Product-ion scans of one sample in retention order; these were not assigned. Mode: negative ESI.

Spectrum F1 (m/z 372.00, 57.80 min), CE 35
(336.046, 100)
(353.258, 23)
(354.219, 13)

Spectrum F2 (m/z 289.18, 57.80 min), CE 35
(271.143, 100)

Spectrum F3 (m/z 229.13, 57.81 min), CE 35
(93.063, 22)
(129.040, 11)
(165.172, 7)
(169.131, 60)
(183.165, 6)
(185.179, 64)
(193.155, 5)
(209.132, 21)
(211.051, 100)
(213.141, 81)

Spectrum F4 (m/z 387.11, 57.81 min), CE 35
(290.902, 11)
(341.196, 21)
(343.015, 7)
(345.057, 6)
(351.160, 15)
(352.106, 10)
(369.155, 100)
(371.255, 7)

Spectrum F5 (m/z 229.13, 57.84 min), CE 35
(93.005, 9)
(167.070, 8)
(169.148, 41)
(183.211, 7)
(185.014, 55)
(208.899, 14)
(211.110, 56)
(213.166, 100)

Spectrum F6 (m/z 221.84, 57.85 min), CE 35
(144.904, 5)
(148.887, 4)
(151.149, 4)
(163.812, 7)
(173.993, 12)
(176.097, 5)
(178.051, 6)
(183.851, 7)
(185.973, 6)
(188.201, 4)
(203.222, 41)
(203.935, 100)
(204.839, 23)
(206.074, 43)
(207.127, 9)

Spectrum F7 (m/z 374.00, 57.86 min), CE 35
(229.154, 5)
(269.150, 4)
(271.195, 5)
(285.291, 6)
(312.809, 5)
(327.230, 9)
(328.062, 11)
(328.997, 9)
(329.941, 6)
(331.897, 6)
(336.130, 69)
(337.109, 24)
(338.134, 100)
(347.069, 5)
(355.275, 46)
(356.217, 13)
(357.026, 6)

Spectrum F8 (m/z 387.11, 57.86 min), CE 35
(160.861, 31)
(241.104, 7)
(291.254, 11)
(297.299, 6)
(303.302, 7)
(313.150, 11)
(319.277, 9)
(324.366, 9)
(325.288, 8)
(327.365, 7)
(329.244, 8)
(340.720, 28)
(345.280, 6)
(350.017, 11)
(351.108, 21)
(368.240, 8)
(369.335, 100)
(371.416, 10)

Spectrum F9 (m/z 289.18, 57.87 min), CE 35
(271.175, 100)

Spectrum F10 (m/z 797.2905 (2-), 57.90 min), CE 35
(352.691, 10)
(437.104, 23)
(486.179, 14)
(498.807, 21)
(507.744, 100)
(508.443, 19)
(573.747, 14)
(626.414, 11)
(735.847, 55)
(736.721, 30)
(766.792, 77)
(767.464, 31)
(773.385, 13)
(776.041, 8)
(778.409, 17)
(839.102, 9)
(893.449, 8)
(1454.413, 8)

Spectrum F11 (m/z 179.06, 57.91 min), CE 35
(70.946, 6)
(86.909, 5)
(88.949, 24)
(108.964, 24)
(109.904, 4)
(118.911, 25)
(131.157, 28)
(134.950, 46)
(135.829, 7)
(142.971, 100)
(148.997, 15)
(160.995, 64)
(164.077, 5)
(172.820, 10)

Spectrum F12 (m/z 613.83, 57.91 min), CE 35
(271.266, 17)
(294.214, 16)
(306.321, 36)
(365.396, 35)
(387.282, 28)
(401.322, 12)
(433.287, 27)
(508.500, 23)
(516.450, 13)
(517.785, 16)
(523.974, 16)
(525.910, 10)
(555.142, 45)
(567.017, 58)
(568.065, 100)
(570.317, 43)
(594.989, 63)
(595.990, 51)

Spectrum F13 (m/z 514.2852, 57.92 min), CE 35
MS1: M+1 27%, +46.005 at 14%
(333.293, 28)
(342.353, 17)
(353.407, 24)
(370.392, 11)
(387.195, 16)
(418.096, 11)
(424.372, 18)
(430.925, 16)
(441.087, 11)
(459.332, 11)
(460.305, 11)
(468.078, 29)
(468.938, 12)
(476.221, 21)
(478.275, 100)
(478.932, 22)
(491.708, 15)
(496.027, 97)

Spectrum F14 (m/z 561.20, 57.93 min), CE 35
(374.388, 21)
(395.935, 26)
(412.264, 23)
(423.222, 35)
(445.081, 42)
(465.100, 20)
(465.711, 26)
(470.926, 36)
(473.913, 42)
(483.170, 50)
(486.747, 53)
(489.356, 20)
(493.016, 31)
(497.511, 32)
(515.089, 54)
(538.397, 100)
(543.030, 65)
(543.712, 34)

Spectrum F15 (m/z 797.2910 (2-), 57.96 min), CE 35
(437.260, 42)
(486.115, 31)
(498.950, 42)
(507.768, 100)
(508.428, 12)
(670.028, 13)
(685.909, 13)
(735.963, 61)
(736.589, 12)
(750.999, 10)
(766.899, 48)
(767.541, 22)
(774.332, 13)
(775.977, 29)
(863.421, 34)
(875.289, 25)
(1393.504, 11)
(1472.636, 41)

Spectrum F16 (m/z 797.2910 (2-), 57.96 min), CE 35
(365.209, 15)
(477.810, 35)
(486.176, 100)
(498.759, 22)
(507.674, 92)
(574.016, 49)
(574.909, 13)
(588.491, 13)
(716.833, 19)
(731.157, 34)
(735.953, 60)
(736.756, 54)
(767.217, 78)
(775.793, 29)
(776.615, 13)
(875.390, 28)
(1472.706, 20)
(1473.762, 32)

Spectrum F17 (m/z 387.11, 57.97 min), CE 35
(160.923, 29)
(231.070, 7)
(235.156, 6)
(255.117, 7)
(269.190, 7)
(275.000, 13)
(297.156, 5)
(313.006, 10)
(329.193, 8)
(341.187, 59)
(343.353, 7)
(344.907, 11)
(350.421, 8)
(351.159, 47)
(352.323, 11)
(367.080, 7)
(368.439, 32)
(369.286, 100)

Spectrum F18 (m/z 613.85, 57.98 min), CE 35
(236.886, 68)
(303.366, 21)
(381.368, 23)
(429.489, 21)
(438.179, 25)
(489.515, 39)
(551.815, 21)
(559.259, 36)
(566.799, 44)
(567.701, 33)
(568.426, 25)
(569.974, 40)
(576.108, 62)
(576.933, 19)
(594.526, 32)
(595.249, 66)
(596.191, 100)
(599.199, 24)

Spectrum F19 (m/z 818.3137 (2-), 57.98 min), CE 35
(422.713, 8)
(477.224, 7)
(498.188, 11)
(507.194, 9)
(580.427, 11)
(690.068, 15)
(719.330, 8)
(741.436, 9)
(766.672, 8)
(767.758, 32)
(772.483, 5)
(773.933, 9)
(783.315, 15)
(788.846, 100)
(789.500, 61)
(797.036, 82)
(802.406, 12)
(803.098, 5)

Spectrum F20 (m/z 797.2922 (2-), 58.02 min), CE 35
(428.455, 15)
(446.887, 11)
(464.367, 11)
(486.316, 37)
(507.830, 70)
(573.837, 11)
(695.124, 12)
(717.022, 11)
(730.939, 19)
(735.916, 34)
(736.542, 10)
(767.173, 100)
(775.944, 19)
(857.331, 13)
(863.394, 9)
(1454.996, 13)
(1472.699, 21)
(1473.665, 14)

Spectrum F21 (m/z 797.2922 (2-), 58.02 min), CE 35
(446.418, 19)
(477.419, 10)
(486.281, 35)
(499.211, 14)
(507.822, 100)
(573.907, 12)
(669.791, 15)
(716.266, 15)
(735.953, 57)
(736.743, 24)
(766.827, 44)
(767.565, 27)
(776.264, 32)
(779.230, 12)
(863.700, 13)
(875.324, 10)
(1472.479, 18)
(1473.682, 11)

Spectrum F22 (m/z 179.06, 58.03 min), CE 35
(88.968, 93)
(95.015, 5)
(100.977, 13)
(104.914, 17)
(110.967, 8)
(124.875, 21)
(131.089, 18)
(134.956, 34)
(137.095, 11)
(143.013, 47)
(148.936, 11)
(151.069, 46)
(161.020, 100)

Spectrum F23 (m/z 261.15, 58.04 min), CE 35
(243.126, 100)

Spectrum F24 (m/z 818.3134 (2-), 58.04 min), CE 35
(489.703, 4)
(498.634, 5)
(507.251, 9)
(690.391, 4)
(737.373, 5)
(740.898, 5)
(750.657, 4)
(767.300, 26)
(774.119, 4)
(783.231, 11)
(789.057, 100)
(789.989, 20)
(797.126, 47)
(798.021, 14)

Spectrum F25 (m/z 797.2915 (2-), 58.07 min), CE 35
(437.208, 19)
(446.309, 28)
(468.769, 17)
(477.439, 18)
(486.444, 21)
(490.316, 16)
(498.730, 30)
(499.442, 31)
(507.875, 100)
(574.210, 27)
(731.266, 15)
(735.765, 30)
(736.456, 33)
(766.816, 54)
(767.492, 49)
(775.917, 17)
(1411.826, 17)
(1473.836, 17)

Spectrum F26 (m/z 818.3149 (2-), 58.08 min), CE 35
(477.092, 6)
(484.313, 4)
(507.464, 29)
(573.453, 4)
(708.012, 9)
(727.048, 9)
(736.161, 6)
(752.728, 21)
(759.519, 7)
(766.843, 32)
(767.785, 40)
(773.935, 10)
(788.842, 100)
(789.463, 76)
(797.229, 67)

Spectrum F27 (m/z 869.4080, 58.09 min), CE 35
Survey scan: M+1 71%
(277.204, 6)
(387.088, 9)
(427.347, 4)
(431.477, 5)
(486.420, 5)
(537.322, 100)
(591.653, 14)
(592.544, 4)
(609.326, 9)
(616.654, 7)
(650.723, 10)
(687.222, 6)
(719.481, 4)
(777.025, 6)
(825.615, 20)
(851.559, 16)

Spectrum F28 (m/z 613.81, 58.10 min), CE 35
(342.138, 12)
(381.271, 16)
(383.150, 12)
(438.886, 46)
(499.659, 48)
(508.861, 31)
(517.315, 18)
(517.938, 25)
(539.226, 37)
(567.018, 15)
(568.161, 100)
(576.768, 40)
(577.909, 20)
(583.819, 12)
(591.201, 19)
(595.173, 64)
(595.884, 30)
(598.926, 44)

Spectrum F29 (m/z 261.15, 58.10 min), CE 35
(243.213, 100)

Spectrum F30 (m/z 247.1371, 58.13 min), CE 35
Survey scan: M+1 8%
(229.122, 100)

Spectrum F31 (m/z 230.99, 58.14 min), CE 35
(116.993, 20)
(120.898, 5)
(143.140, 8)
(151.034, 6)
(153.067, 6)
(159.101, 4)
(169.098, 9)
(174.945, 8)
(185.236, 25)
(187.067, 30)
(188.110, 4)
(194.993, 7)
(200.937, 4)
(213.114, 100)
(213.948, 11)
(215.184, 12)

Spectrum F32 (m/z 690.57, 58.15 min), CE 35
(271.812, 14)
(375.205, 25)
(441.904, 54)
(555.899, 24)
(587.895, 34)
(601.100, 22)
(616.571, 100)
(618.883, 32)
(630.207, 32)
(633.538, 34)
(654.764, 34)
(662.121, 14)
(663.171, 14)
(666.836, 57)
(671.725, 15)
(672.402, 18)
(673.159, 19)
(675.478, 16)

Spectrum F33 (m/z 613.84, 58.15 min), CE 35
(244.948, 29)
(295.300, 24)
(452.352, 15)
(485.156, 11)
(517.366, 10)
(525.076, 16)
(542.281, 35)
(545.278, 28)
(548.788, 10)
(553.635, 29)
(567.355, 100)
(568.299, 16)
(570.398, 24)
(577.446, 44)
(578.411, 48)
(581.602, 20)
(595.053, 69)
(596.255, 20)

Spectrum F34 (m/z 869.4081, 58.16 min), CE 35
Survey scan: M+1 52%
(277.084, 9)
(420.269, 6)
(493.447, 9)
(537.369, 100)
(582.585, 32)
(591.371, 9)
(609.478, 7)
(651.486, 8)
(762.718, 6)
(763.578, 6)
(767.595, 14)
(797.062, 30)
(804.678, 7)
(808.973, 9)
(825.765, 16)
(842.515, 23)
(850.357, 9)
(851.518, 8)

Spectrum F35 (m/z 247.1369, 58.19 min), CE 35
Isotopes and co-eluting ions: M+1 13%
(229.105, 100)

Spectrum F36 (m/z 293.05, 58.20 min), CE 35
(213.147, 100)
(214.233, 10)
(229.175, 5)
(275.060, 9)

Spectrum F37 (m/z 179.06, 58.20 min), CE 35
(86.931, 24)
(90.911, 9)
(100.935, 18)
(130.870, 30)
(134.911, 100)
(135.918, 17)
(136.945, 9)
(141.087, 9)
(142.937, 97)
(151.050, 43)
(161.071, 59)

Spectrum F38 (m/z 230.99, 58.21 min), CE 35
(85.097, 5)
(94.903, 4)
(97.024, 5)
(117.012, 4)
(158.997, 9)
(171.200, 19)
(180.941, 8)
(186.960, 23)
(194.993, 6)
(203.062, 10)
(210.995, 6)
(213.154, 100)
(214.050, 7)
(215.095, 10)

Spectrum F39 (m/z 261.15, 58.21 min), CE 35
(243.164, 100)

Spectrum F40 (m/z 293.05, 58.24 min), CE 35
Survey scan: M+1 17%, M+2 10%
(213.151, 100)
(214.199, 6)
(229.122, 9)
(274.988, 7)

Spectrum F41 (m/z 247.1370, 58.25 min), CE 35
(229.124, 100)

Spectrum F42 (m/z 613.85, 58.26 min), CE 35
(318.096, 15)
(375.191, 40)
(422.173, 33)
(475.473, 21)
(517.173, 10)
(518.926, 9)
(523.099, 34)
(524.915, 23)
(532.355, 14)
(542.728, 10)
(545.221, 59)
(567.363, 85)
(568.269, 49)
(569.856, 12)
(576.798, 21)
(578.309, 72)
(583.168, 12)
(595.638, 100)

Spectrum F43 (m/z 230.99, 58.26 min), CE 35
(76.979, 6)
(83.052, 7)
(109.149, 16)
(117.034, 14)
(122.900, 6)
(124.989, 5)
(133.058, 7)
(139.151, 17)
(153.001, 13)
(158.952, 9)
(169.048, 15)
(170.879, 15)
(185.191, 31)
(186.965, 36)
(193.110, 7)
(194.985, 43)
(213.124, 100)
(215.213, 23)

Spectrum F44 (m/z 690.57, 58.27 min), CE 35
(354.091, 19)
(361.860, 11)
(464.282, 20)
(605.760, 30)
(606.992, 14)
(628.275, 68)
(643.665, 34)
(646.474, 22)
(671.732, 50)
(672.383, 72)
(673.071, 100)
(676.918, 50)

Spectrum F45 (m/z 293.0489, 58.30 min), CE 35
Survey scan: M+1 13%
(213.152, 100)
(214.114, 5)
(229.138, 6)
(275.141, 5)

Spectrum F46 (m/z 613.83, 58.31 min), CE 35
(345.211, 15)
(347.060, 15)
(489.314, 18)
(493.051, 28)
(526.266, 39)
(538.074, 23)
(539.250, 27)
(542.483, 23)
(557.909, 24)
(564.792, 18)
(567.963, 29)
(575.310, 43)
(576.932, 42)
(578.401, 38)
(590.372, 71)
(591.458, 100)
(595.255, 35)
(596.259, 42)

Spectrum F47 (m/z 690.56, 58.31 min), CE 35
(372.134, 17)
(450.123, 17)
(476.058, 58)
(562.123, 38)
(582.202, 54)
(594.577, 25)
(600.231, 68)
(602.736, 29)
(619.232, 49)
(631.812, 44)
(643.908, 73)
(644.557, 27)
(646.701, 29)
(654.034, 87)
(658.102, 100)
(670.144, 25)
(671.958, 34)
(673.031, 86)

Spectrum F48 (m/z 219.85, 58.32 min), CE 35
(130.897, 9)
(159.148, 17)
(171.162, 9)
(171.840, 5)
(172.878, 42)
(174.042, 31)
(175.194, 54)
(176.039, 14)
(184.196, 6)
(184.816, 7)
(192.876, 13)
(201.099, 100)

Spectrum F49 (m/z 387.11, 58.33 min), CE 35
(160.859, 23)
(205.060, 8)
(271.216, 7)
(296.953, 17)
(318.974, 16)
(322.829, 15)
(333.337, 18)
(341.016, 75)
(343.187, 8)
(345.092, 29)
(348.974, 6)
(350.126, 14)
(351.164, 22)
(352.082, 15)
(368.454, 23)
(369.359, 100)
(370.392, 11)
(371.288, 9)

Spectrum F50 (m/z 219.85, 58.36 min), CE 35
(162.192, 4)
(172.883, 45)
(174.159, 7)
(175.930, 6)
(201.037, 34)
(201.851, 100)
(203.127, 6)
(204.963, 7)

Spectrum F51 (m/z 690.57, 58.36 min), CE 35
(361.234, 66)
(383.305, 47)
(440.258, 31)
(481.144, 61)
(483.046, 21)
(516.886, 21)
(578.989, 26)
(592.971, 98)
(595.467, 47)
(600.490, 38)
(602.259, 50)
(644.088, 92)
(644.803, 35)
(652.216, 53)
(654.365, 60)
(672.137, 100)
(672.896, 90)
(681.469, 28)

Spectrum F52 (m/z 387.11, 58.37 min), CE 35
(161.194, 8)
(179.204, 5)
(291.006, 8)
(297.212, 12)
(301.151, 4)
(308.257, 7)
(325.074, 6)
(327.227, 5)
(329.207, 6)
(330.316, 7)
(341.179, 54)
(343.391, 18)
(344.952, 23)
(350.139, 9)
(351.209, 24)
(352.163, 30)
(368.208, 7)
(369.194, 100)

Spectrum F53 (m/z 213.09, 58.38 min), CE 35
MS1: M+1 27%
(92.965, 12)
(105.884, 100)
(139.090, 8)
(145.003, 26)
(169.085, 20)
(185.113, 9)
(195.046, 86)
(197.151, 10)
(198.077, 9)

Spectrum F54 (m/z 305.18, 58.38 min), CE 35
(208.975, 34)
(227.224, 11)
(243.169, 7)
(261.035, 7)
(269.138, 9)
(277.229, 4)
(287.191, 100)

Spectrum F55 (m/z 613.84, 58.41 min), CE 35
(315.844, 31)
(407.235, 28)
(423.079, 28)
(478.343, 37)
(500.998, 53)
(515.345, 49)
(523.363, 62)
(526.221, 34)
(535.571, 22)
(551.237, 21)
(552.396, 61)
(567.169, 39)
(567.772, 49)
(569.519, 88)
(577.777, 37)
(584.262, 43)
(596.083, 100)
(597.133, 34)

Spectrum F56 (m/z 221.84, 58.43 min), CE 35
(86.979, 7)
(95.018, 5)
(97.008, 15)
(111.054, 10)
(131.054, 16)
(132.087, 5)
(145.003, 5)
(162.012, 14)
(172.931, 4)
(176.997, 7)
(178.134, 5)
(184.890, 6)
(186.105, 5)
(193.039, 20)
(202.966, 10)
(203.825, 100)
(205.120, 5)
(206.051, 5)

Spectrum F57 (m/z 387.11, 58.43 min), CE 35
(161.059, 26)
(178.901, 10)
(217.143, 7)
(229.089, 8)
(231.093, 6)
(297.214, 6)
(307.181, 12)
(318.971, 14)
(340.930, 61)
(343.255, 19)
(344.301, 28)
(345.003, 20)
(350.104, 25)
(351.152, 35)
(352.110, 17)
(359.012, 6)
(369.156, 100)
(371.189, 13)

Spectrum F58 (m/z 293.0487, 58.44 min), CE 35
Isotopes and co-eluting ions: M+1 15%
(213.079, 100)
(214.090, 83)
(215.051, 4)
(229.201, 5)
(249.037, 6)
(257.820, 9)
(276.194, 5)

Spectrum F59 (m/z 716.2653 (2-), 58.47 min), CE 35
(343.076, 13)
(356.202, 16)
(365.607, 27)
(405.457, 22)
(426.845, 100)
(446.307, 18)
(493.120, 18)
(569.173, 12)
(573.852, 25)
(574.471, 30)
(588.288, 22)
(655.017, 92)
(669.998, 26)
(685.858, 84)
(686.509, 28)
(695.411, 19)
(698.304, 22)
(1310.562, 31)

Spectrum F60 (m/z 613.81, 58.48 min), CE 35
(363.042, 47)
(394.329, 20)
(412.776, 45)
(480.104, 41)
(502.540, 69)
(517.087, 85)
(526.087, 41)
(539.721, 41)
(543.815, 23)
(545.126, 43)
(565.531, 56)
(567.197, 92)
(567.901, 77)
(569.345, 34)
(573.253, 22)
(578.650, 23)
(594.983, 100)
(598.927, 27)

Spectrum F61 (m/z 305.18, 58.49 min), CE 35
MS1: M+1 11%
(208.974, 36)
(227.219, 8)
(243.195, 18)
(269.085, 13)
(271.215, 5)
(286.300, 7)
(287.207, 100)

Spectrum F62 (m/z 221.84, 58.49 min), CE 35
(88.900, 6)
(131.101, 9)
(137.079, 6)
(146.947, 4)
(149.059, 13)
(174.868, 8)
(178.097, 19)
(183.017, 6)
(191.145, 15)
(192.990, 6)
(202.979, 7)
(203.842, 100)
(205.132, 14)

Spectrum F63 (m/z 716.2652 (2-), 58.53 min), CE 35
(365.525, 9)
(405.177, 19)
(417.719, 21)
(426.874, 100)
(476.794, 14)
(507.507, 11)
(557.680, 17)
(569.269, 9)
(573.906, 51)
(654.879, 52)
(655.607, 26)
(664.406, 17)
(670.062, 10)
(685.796, 65)
(686.473, 28)
(694.826, 14)
(1148.496, 20)
(1310.411, 14)

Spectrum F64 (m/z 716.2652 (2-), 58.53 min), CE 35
(405.075, 36)
(405.832, 12)
(417.647, 19)
(418.315, 12)
(426.596, 94)
(427.277, 25)
(526.103, 12)
(573.916, 64)
(574.978, 17)
(654.897, 91)
(681.395, 18)
(686.037, 100)
(695.097, 62)
(707.332, 15)
(863.530, 13)
(1148.518, 22)
(1310.684, 17)
(1311.520, 28)

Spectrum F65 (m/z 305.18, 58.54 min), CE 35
(209.066, 31)
(227.177, 9)
(243.168, 14)
(269.176, 12)
(287.196, 100)
(288.046, 4)

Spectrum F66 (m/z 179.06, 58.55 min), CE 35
(58.950, 8)
(88.876, 100)
(112.981, 65)
(118.956, 37)
(143.102, 62)
(148.854, 43)
(150.938, 53)
(158.812, 25)
(161.037, 66)
(163.120, 16)
(163.932, 57)

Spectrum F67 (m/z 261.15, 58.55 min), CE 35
(243.171, 100)
(244.826, 5)

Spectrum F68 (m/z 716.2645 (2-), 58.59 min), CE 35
(347.156, 13)
(356.502, 11)
(405.242, 40)
(417.862, 31)
(426.744, 91)
(427.353, 15)
(569.283, 18)
(573.824, 100)
(588.535, 23)
(655.141, 51)
(685.825, 78)
(686.484, 31)
(695.175, 21)
(707.451, 11)
(863.584, 32)
(1148.536, 21)
(1293.623, 16)
(1310.649, 23)

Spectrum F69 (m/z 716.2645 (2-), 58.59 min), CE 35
(356.203, 15)
(396.348, 23)
(405.642, 12)
(417.933, 15)
(426.696, 62)
(427.453, 8)
(573.814, 44)
(586.450, 11)
(588.346, 15)
(589.332, 11)
(654.982, 28)
(670.601, 9)
(685.924, 100)
(686.894, 18)
(695.087, 45)
(863.598, 7)
(1249.261, 12)
(1310.670, 11)

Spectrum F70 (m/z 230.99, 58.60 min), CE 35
(117.098, 16)
(139.109, 23)
(140.992, 12)
(152.851, 26)
(155.071, 16)
(169.207, 18)
(171.173, 31)
(181.036, 28)
(183.113, 20)
(185.048, 36)
(186.993, 23)
(188.034, 13)
(188.992, 39)
(194.931, 42)
(202.853, 38)
(211.912, 14)
(213.228, 100)
(221.897, 24)

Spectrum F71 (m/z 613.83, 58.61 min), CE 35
(272.926, 26)
(337.146, 34)
(387.396, 69)
(394.724, 61)
(484.987, 16)
(509.055, 62)
(516.019, 73)
(518.030, 33)
(528.421, 48)
(530.012, 68)
(537.030, 28)
(547.967, 54)
(567.027, 100)
(567.899, 43)
(570.597, 31)
(577.081, 65)
(578.291, 33)
(594.870, 23)

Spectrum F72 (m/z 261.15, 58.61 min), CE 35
(243.159, 100)

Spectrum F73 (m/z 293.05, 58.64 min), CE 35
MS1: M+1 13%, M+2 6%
(213.050, 100)
(214.185, 9)
(229.183, 5)
(249.063, 6)
(275.009, 11)

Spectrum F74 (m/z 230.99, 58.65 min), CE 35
(88.946, 8)
(92.857, 8)
(107.069, 13)
(113.094, 20)
(116.933, 6)
(131.032, 5)
(147.054, 12)
(160.047, 5)
(169.060, 24)
(180.998, 6)
(185.074, 46)
(187.130, 52)
(188.086, 13)
(189.173, 8)
(194.844, 34)
(202.824, 20)
(212.191, 25)
(213.210, 100)

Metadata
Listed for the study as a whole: food metagenome, blank sample
Acquired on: LTQ-FT (Thermo Fisher Scientific)
Sample: food: Yogurt; organism: food metagenome
Study: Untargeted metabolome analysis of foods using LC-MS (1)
